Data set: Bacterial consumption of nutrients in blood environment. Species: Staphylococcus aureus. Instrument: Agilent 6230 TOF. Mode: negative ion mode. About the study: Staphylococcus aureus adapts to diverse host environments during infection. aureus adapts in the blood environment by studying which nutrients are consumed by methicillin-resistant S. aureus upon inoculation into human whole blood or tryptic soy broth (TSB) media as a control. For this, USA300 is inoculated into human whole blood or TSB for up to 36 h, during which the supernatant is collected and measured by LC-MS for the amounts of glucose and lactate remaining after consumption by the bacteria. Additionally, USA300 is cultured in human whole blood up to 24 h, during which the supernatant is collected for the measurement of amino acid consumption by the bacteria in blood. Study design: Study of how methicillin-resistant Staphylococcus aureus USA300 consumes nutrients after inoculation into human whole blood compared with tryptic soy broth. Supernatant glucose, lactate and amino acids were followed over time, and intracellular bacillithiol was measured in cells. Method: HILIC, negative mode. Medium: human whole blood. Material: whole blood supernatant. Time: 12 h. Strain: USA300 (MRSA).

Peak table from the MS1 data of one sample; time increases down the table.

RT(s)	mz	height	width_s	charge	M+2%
1110	490.881	9.0e3	14	-	-
1110	424.889	7.6e3	5	-	-
1112	534.857	6.3e3	6	-	-
1113	236.947	6.9e3	10	-	-
1114	209.933	2.0e4	23	-	-
1114	289.943	8.5e3	12	-	-
1114	294.898	7.6e3	12	-	-
1114	352.909	7.3e3	10	-	-
1115	318.931	8.5e3	10	-	-
1115	530.829	6.3e3	50	-	-
1116	290.937	1.1e4	25	-	-
1116	211.958	1.0e4	38	-	-
1116	116.954	7.0e3	23	-	-
1117	354.921	9.0e3	16	-	-
1117	424.883	6.5e3	4	-	-
1118	284.945	7.4e3	22	-	-
1118	252.932	6.9e3	27	-	-
1118	514.839	6.2e3	8	-	-
1119	209.955	1.8e4	10	-	-
1119	432.872	7.9e3	7	-	-
1119	456.882	6.4e3	7	-	-
1120	258.921	9.2e3	32	-	-
1121	294.947	7.7e3	22	-	-
1123	1021.645	1.2e4	7	-	-
1123	111.867	1.2e4	22	-	-
1123	424.893	7.0e3	5	-	-
1123	360.894	6.4e3	22	-	-
1123	524.832	6.1e3	27	-	-
1124	195.939	8.6e3	9	-	-
1124	250.963	8.3e3	6	-	-
1124	434.865	6.0e3	8	-	-
1127	209.933	1.8e4	8	-	-
1127	452.857	7.1e3	44	-	-
1127	236.951	6.9e3	23	-	-
1128	436.876	7.2e3	66	-	-
1128	454.866	6.9e3	22	-	-
1128	391.904	6.4e3	48	-	-
1128	434.870	6.0e3	170	-	-
1129	111.871	1.2e4	6	-	-
1130	306.924	7.6e3	15	-	-
1130	424.889	7.0e3	9	-	-
1131	209.953	1.8e4	6	-	-
1131	544.836	6.1e3	22	-	-
1131	400.897	6.1e3	35	-	-
1132	206.961	6.7e3	34	-	-
1133	250.962	1.1e4	153	-	-
1134	128.975	1.2e4	16	-	-
1134	318.935	9.1e3	15	-	-
1134	450.857	6.1e3	200	-	-
1135	346.912	1.0e4	9	-	-
1135	530.831	7.2e3	34	-	-
1136	111.866	1.2e4	25	-	-
1136	290.935	1.1e4	12	-	-
1136	250.960	9.5e3	12	-	-
1136	505.881	6.1e3	17	-	-
1137	368.899	1.3e4	133	-	-
1137	566.860	1.1e4	172	-	-
1137	466.879	8.5e3	8	-	-
1137	195.940	7.3e3	14	-	-
1137	217.019	6.9e3	57	-	-
1137	498.839	6.6e3	44	-	-
1138	1035.799	8.4e3	7	-	-
1140	522.830	8.8e3	95	-	-
1140	456.878	7.5e3	11	-	-
1140	500.854	7.2e3	56	-	-
1141	196.944	1.3e4	44	-	-
1141	198.964	9.2e3	217	-	-
1141	289.938	8.4e3	9	-	-
1141	236.943	8.2e3	10	-	-
1141	358.904	6.1e3	12	-	-
1142	212.957	1.5e4	201	-	-
1143	258.917	8.7e3	6	-	-
1143	312.907	8.7e3	145	-	-
1143	206.958	6.4e3	39	-	-
1144	318.932	7.8e3	22	-	-
1145	209.959	1.9e4	8	-	-
1145	283.003	1.1e4	73	-	-
1145	290.933	1.1e4	15	-	-
1145	656.881	7.7e3	108	-	-
1146	354.919	8.4e3	51	-	-
1147	432.870	7.9e3	67	-	-
1148	470.870	7.7e3	83	-	-
1148	358.909	7.0e3	35	-	-
1148	473.890	5.9e3	42	-	-
1149	444.886	8.4e3	10	-	-
1149	454.859	7.2e3	35	-	-
1150	205.959	7.6e3	48	-	-
1150	116.955	7.2e3	34	-	-
1151	196.947	1.0e4	10	-	-
1151	424.889	7.2e3	27	-	-
1151	222.950	6.0e3	27	-	-
1153	312.904	8.1e3	7	-	-
1153	294.945	7.0e3	6	-	-
1154	338.903	7.6e3	21	-	-
1157	544.834	6.6e3	34	-	-
1157	505.875	6.2e3	10	-	-
1158	456.876	7.9e3	9	1	-
1158	175.965	7.3e3	19	-	-
1159	195.939	8.0e3	6	-	-
1159	252.930	6.7e3	15	-	-
